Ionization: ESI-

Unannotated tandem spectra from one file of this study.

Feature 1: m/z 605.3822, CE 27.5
  57.0344:11
  78.9591:33
  96.9600:15
  121.1023:91
  123.0815:13
  125.0973:38
  152.9958:25
  185.1184:58
  191.0687:10
  196.8948:11
  197.1183:18
  207.1007:48
  245.1907:77
  291.1967:237
  295.1678:10
  311.1625:14
  313.1784:1000
  314.1808:30

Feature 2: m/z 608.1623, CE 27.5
  61.9883:1000
  284.0325:16
  285.0399:29

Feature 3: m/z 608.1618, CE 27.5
  61.9883:1000
  284.0324:22
  285.0402:34

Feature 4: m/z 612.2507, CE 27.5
  59.0138:18
  61.9883:1000
  552.2634:15

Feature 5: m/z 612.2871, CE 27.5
  61.9883:1000

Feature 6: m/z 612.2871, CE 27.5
  61.9883:1000

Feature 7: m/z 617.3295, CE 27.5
  59.0138:1000
  61.9883:38
  66.9175:18
  75.0087:21
  78.9592:33
  82.9541:39
  96.9600:190
  103.0150:770
  112.0526:18
  152.9952:29
  271.7220:20

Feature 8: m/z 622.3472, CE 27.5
  59.0138:1000
  78.9591:16
  89.0893:10
  103.0149:848
  279.2318:27
  313.1767:10

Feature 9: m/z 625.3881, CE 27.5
  95.0504:18
  195.1389:64
  196.1459:15
  223.1336:62
  256.1320:14
  275.2019:33
  293.2122:1000
  294.0881:15
  294.2152:59
  588.2983:53
  625.3851:11

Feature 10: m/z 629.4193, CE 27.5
  113.0975:18
  179.1444:10
  195.1390:122
  277.2173:112
  295.2278:1000
  296.2312:26
  333.1837:14
  629.4134:39

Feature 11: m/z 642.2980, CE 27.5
  59.0138:12
  61.9883:1000
  135.0453:14
  161.0246:20

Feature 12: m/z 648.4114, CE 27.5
  61.9883:1000

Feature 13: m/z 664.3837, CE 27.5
  59.0138:168
  61.9882:12
  70.0466:13
  78.9590:102
  152.9960:34
  165.1281:14
  168.0430:17
  199.1340:137
  242.0800:37
  279.1963:90
  347.2581:38
  365.2694:1000
  366.2731:99
  519.2759:17
  590.3461:646
  591.3505:83

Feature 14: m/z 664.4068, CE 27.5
  61.9883:1000

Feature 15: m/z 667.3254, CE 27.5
  59.0139:53
  61.9884:67
  82.8719:37
  143.1081:33
  667.3241:1000

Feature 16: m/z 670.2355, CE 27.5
  61.9883:1000
  135.0456:12

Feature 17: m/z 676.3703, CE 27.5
  59.0138:61
  61.9882:35
  71.0137:23
  84.0091:19
  89.0241:15
  93.0349:14
  96.9601:34
  101.0242:29
  119.0347:15
  123.0452:11
  125.0244:10
  135.0451:24
  151.0036:12
  161.0241:25
  167.0344:13
  173.0465:10
  179.0345:15
  191.0561:31
  285.0395:11
  383.1129:10
  471.3115:1000
  472.3144:130
  497.2364:17
  633.3649:13
  676.3666:40

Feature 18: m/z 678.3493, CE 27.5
  61.9883:1000

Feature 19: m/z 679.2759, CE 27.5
  63.0241:14
  65.0033:13
  83.0137:11
  107.0138:25
  121.0297:17
  133.0295:43
  134.0375:11
  149.0239:11
  151.0036:46
  175.0398:20
  199.0398:27
  201.0193:11
  211.0404:12
  217.0500:17
  227.0347:15
  241.0503:15
  255.0293:10
  256.0376:42
  284.0326:587
  285.0403:1000
  286.0439:60
  679.2758:670

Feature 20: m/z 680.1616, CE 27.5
  56.1950:308
  61.9882:1000
  70.6381:349
  71.4527:427
  93.4363:325
  104.3815:348
  138.3396:366
  149.5202:320
  180.3072:356
  181.2309:337
  345.6922:435
  405.6494:423

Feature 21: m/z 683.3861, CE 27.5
  59.0150:383
  71.0152:324
  73.0309:115
  83.0155:66
  85.0312:171
  89.0262:125
  93.0363:110
  101.0189:53
  101.0264:338
  111.0471:66
  113.0265:146
  119.0372:49
  133.0318:81
  135.0475:118
  137.0266:51
  155.0374:73
  161.0270:221
  173.0455:353
  177.0193:45
  179.0352:83
  191.0561:60
  347.1709:477
  348.1738:44
  359.2800:44
  521.2252:1000
  521.3326:58
  522.2294:128
  683.3854:761

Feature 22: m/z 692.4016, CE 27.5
  59.0137:42
  61.9882:47
  71.0139:22
  78.9588:12
  84.0090:32
  85.0295:25
  93.0345:16
  101.0245:27
  135.0449:14
  151.0033:24
  161.0249:20
  171.1025:15
  191.0567:61
  192.0590:15
  204.0236:13
  204.0508:18
  211.1349:18
  265.0774:16
  267.0920:30
  285.0398:18
  327.2179:153
  470.2999:16
  471.3123:28
  487.3431:1000
  488.3483:101
  633.3996:20
  649.3942:33
  692.4022:54

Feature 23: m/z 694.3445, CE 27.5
  61.9883:1000

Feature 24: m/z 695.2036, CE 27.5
  59.0138:12
  85.0294:59
  87.0087:13
  93.0346:23
  127.0401:17
  135.0453:26
  161.0241:18
  173.0454:20
  179.0349:24
  191.0560:1000
  192.0594:20
  353.0869:181
  354.0918:10

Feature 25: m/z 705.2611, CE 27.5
  59.0139:17
  71.0137:21
  85.0295:13
  87.0089:13
  89.0246:10
  93.0345:22
  95.0504:13
  96.9601:27
  97.0297:12
  101.0246:15
  119.0503:827
  120.0538:19
  127.0401:13
  133.0298:17
  135.0451:10
  163.0401:1000
  164.0433:21
  173.0457:21
  191.0561:119
  229.0148:26
  244.0284:11
  295.0616:11
  321.0404:18
  325.0927:206
  339.0504:21
  379.1600:20
  463.1098:22
  513.1027:33

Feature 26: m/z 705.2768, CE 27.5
  59.0138:34
  61.9883:28
  71.0138:17
  96.9602:15
  101.0246:20
  214.0716:20
  227.1174:14
  229.0974:50
  243.1138:97
  244.0860:18
  244.1215:49
  245.0934:22
  255.1140:44
  257.0931:238
  259.1085:100
  260.1157:25
  272.1166:145
  273.1243:21
  275.1037:127
  290.1273:98
  316.1070:38
  331.1301:38
  334.1169:61
  347.1710:36
  349.1403:1000
  350.1440:36
  355.1314:21
  629.2609:38

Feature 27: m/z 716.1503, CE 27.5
  59.0138:29
  64.9703:23
  69.0346:19
  71.0138:15
  72.0091:39
  79.9573:112
  80.9651:74
  89.0244:16
  95.9762:291
  118.0663:152
  135.0452:14
  147.0452:166
  151.0763:10
  162.0562:11
  164.0716:412
  165.0750:18
  179.0348:16
  191.0562:106
  192.0597:18
  198.0231:12
  226.0168:21
  244.0283:1000
  245.0314:35
  341.0863:13
  353.0866:10
  373.1145:11
  374.1172:11
  375.1273:21

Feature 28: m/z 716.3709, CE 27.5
  61.9883:1000
  614.1996:12

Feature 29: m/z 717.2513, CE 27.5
  59.0138:65
  61.9883:40
  71.0139:26
  82.0298:32
  89.0242:24
  106.0664:47
  132.0456:146
  133.0299:27
  133.0535:132
  134.0613:217
  135.0452:38
  160.0404:136
  161.0266:60
  161.0482:354
  162.0561:489
  179.0354:22
  193.0376:167
  212.0715:29
  241.0634:24
  242.1190:31
  257.0928:50
  268.0986:23
  269.0936:45
  285.1244:306
  311.1031:52
  329.1142:1000
  330.1166:67
  717.2502:257

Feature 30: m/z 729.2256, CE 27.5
  59.0138:644
  61.9883:80
  69.0346:520
  71.0138:351
  85.0296:79
  87.0087:59
  89.0244:404
  93.0346:128
  97.0295:948
  101.0245:205
  113.0246:151
  119.0351:138
  121.0296:75
  123.0453:242
  135.0453:83
  141.0195:92
  149.0609:236
  161.0246:141
  165.0193:85
  167.0715:60
  179.0554:91
  179.0707:113
  183.0300:69
  193.0507:295
  225.1135:70
  373.1139:590
  549.2341:190
  729.2195:1000

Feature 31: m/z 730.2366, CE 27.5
  61.9882:24
  70.0690:14
  70.0724:29
  140.9938:12
  515.4013:14
  526.1481:15
  601.1949:34
  614.2028:20
  687.2305:25
  730.2362:1000

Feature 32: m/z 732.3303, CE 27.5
  59.0137:14
  61.9883:1000
  71.0139:11
  125.0246:10

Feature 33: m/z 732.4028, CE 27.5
  61.9883:1000
  161.0246:13
  285.0404:13

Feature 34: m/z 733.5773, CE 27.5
  277.2173:26
  455.3530:1000
  456.3565:108

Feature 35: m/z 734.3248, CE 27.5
  61.9883:1000

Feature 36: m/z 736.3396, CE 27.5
  61.9883:1000

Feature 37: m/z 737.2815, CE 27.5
  61.9882:34
  63.0423:11
  65.0033:17
  83.0863:13
  96.9592:13
  107.0137:20
  133.0295:27
  149.0245:20
  151.0031:57
  175.0400:24
  199.0404:15
  200.0470:13
  211.0409:12
  217.0509:18
  243.0292:13
  255.0300:58
  256.0369:44
  283.0247:64
  284.0326:415
  285.0404:1000
  286.0435:52
  297.0363:12
  413.1817:13
  449.8007:12
  575.2286:31
  639.2078:26
  719.2719:16
  737.2818:563

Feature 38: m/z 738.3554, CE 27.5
  61.9883:1000

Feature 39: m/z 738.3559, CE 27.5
  61.9883:1000

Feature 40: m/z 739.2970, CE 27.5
  65.0033:12
  107.0139:23
  133.0294:42
  149.0244:16
  151.0036:46
  175.0400:15
  199.0403:20
  227.0346:11
  255.0296:38
  256.0379:25
  269.0453:14
  283.0248:28
  284.0326:368
  285.0403:1000
  286.0439:49
  446.0842:34
  577.2469:10
  739.2968:497

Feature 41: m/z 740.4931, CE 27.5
  61.9883:1000
  680.5056:21
  740.4929:19

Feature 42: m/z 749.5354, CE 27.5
  61.9881:11
  121.1022:29
  171.1026:76
  275.2013:173
  293.2122:249
  294.2153:14
  455.3164:1000
  456.3198:90

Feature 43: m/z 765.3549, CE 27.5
  60.9931:188
  61.9882:26
  71.0137:12
  85.0044:19
  87.0088:25
  88.0040:12
  88.9881:1000
  89.0244:521
  277.2168:15
  397.1341:36
  415.1448:12

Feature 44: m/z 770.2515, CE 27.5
  61.9883:1000

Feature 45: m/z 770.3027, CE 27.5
  61.9883:91
  63.0241:11
  65.0035:11
  107.0137:18
  133.0295:37
  149.0245:13
  151.0038:41
  175.0399:24
  199.0399:15
  227.0349:11
  241.0504:11
  256.0380:28
  284.0326:545
  285.0403:1000
  286.0437:55
  327.0517:14
  707.3067:812
  708.3120:93

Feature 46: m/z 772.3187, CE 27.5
  61.9883:1000
  65.0033:20
  107.0138:24
  135.0453:66
  151.0037:125
  287.0561:251
  288.0612:10
  709.3226:22

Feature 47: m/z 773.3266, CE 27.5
  61.9883:16
  78.9590:13
  79.9573:34
  96.9222:14
  96.9601:1000
  453.0954:15
  713.3037:19

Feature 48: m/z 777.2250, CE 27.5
  59.0138:14
  133.0294:20
  149.0246:10
  151.0036:31
  175.0404:14
  199.0399:14
  256.0381:18
  284.0327:399
  285.0404:868
  286.0438:28
  329.1148:15
  447.0932:1000
  448.0957:39

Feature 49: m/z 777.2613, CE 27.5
  59.0138:20
  65.0034:16
  107.0140:16
  109.0296:12
  133.0295:49
  135.0454:34
  149.0244:15
  151.0037:48
  161.0245:56
  175.0400:18
  179.0352:12
  199.0403:15
  217.0506:11
  269.0453:10
  284.0327:117
  285.0403:1000
  286.0431:51
  287.0562:15
  741.3327:38
  777.2603:256

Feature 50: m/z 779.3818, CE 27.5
  59.0138:1000
  103.0150:713

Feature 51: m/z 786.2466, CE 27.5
  59.0138:14
  61.9883:1000
  269.0455:99
  517.1558:19
